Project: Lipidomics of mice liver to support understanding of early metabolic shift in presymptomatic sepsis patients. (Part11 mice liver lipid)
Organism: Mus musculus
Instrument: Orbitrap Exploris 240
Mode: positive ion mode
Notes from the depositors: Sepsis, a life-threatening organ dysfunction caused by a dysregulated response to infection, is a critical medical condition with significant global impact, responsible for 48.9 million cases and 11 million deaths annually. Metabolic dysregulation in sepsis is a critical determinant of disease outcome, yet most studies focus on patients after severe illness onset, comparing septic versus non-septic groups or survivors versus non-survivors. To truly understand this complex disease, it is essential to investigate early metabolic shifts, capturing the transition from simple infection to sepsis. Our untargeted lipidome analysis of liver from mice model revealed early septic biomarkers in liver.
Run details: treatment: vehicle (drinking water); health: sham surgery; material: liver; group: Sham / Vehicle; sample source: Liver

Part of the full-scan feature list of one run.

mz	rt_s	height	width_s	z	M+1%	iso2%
243.183	33	1.2e7	3	2	32	-
485.359	33	8.7e6	3	1	28	4
384.772	33	6.6e6	3	2	47	-
202.180	34	2.2e7	3	1	12	-
316.212	35	4.3e7	3	-	-	-
221.111	36	7.7e8	3	1	13	4
279.116	36	2.5e7	3	-	-	-
599.390	36	1.2e7	3	-	-	-
222.109	36	5.5e6	3	-	-	-
300.199	36	4.9e6	3	-	-	-
319.147	36	4.3e6	3	-	-	-
238.099	37	1.9e9	3	1	14	32
207.057	37	9.0e7	4	1	12	33
202.078	37	5.8e7	3	1	13	-
220.089	37	5.1e7	4	1	12	29
240.080	37	5.3e6	3	-	-	-
227.448	37	3.1e6	5	-	-	-
203.086	38	9.9e6	4	-	-	-
240.113	38	3.6e6	4	-	-	-
227.451	38	2.2e6	5	-	-	-
224.084	39	7.0e6	4	1	19	39
430.244	39	1.5e7	3	-	-	-
375.210	40	3.6e6	5	-	-	-
344.207	41	3.4e6	3	-	-	-
713.422	42	4.6e6	4	1	44	-
205.079	43	7.6e7	3	1	12	5
471.073	43	9.4e6	3	1	25	53
267.001	43	5.4e6	3	1	10	39
449.349	44	8.3e6	3	1	28	-
393.286	44	4.8e6	3	1	24	-
376.259	44	3.2e6	3	-	-	-
627.385	44	2.4e6	3	1	34	-
415.211	44	3.0e8	3	1	27	4
488.301	44	1.6e8	3	1	31	6
460.269	44	1.1e8	3	1	27	6
432.238	44	9.7e7	3	1	28	4
474.285	44	3.0e7	3	1	33	6
202.078	44	1.3e7	3	1	10	-
453.167	44	1.1e7	3	1	31	-
652.303	44	1.1e7	3	1	40	32
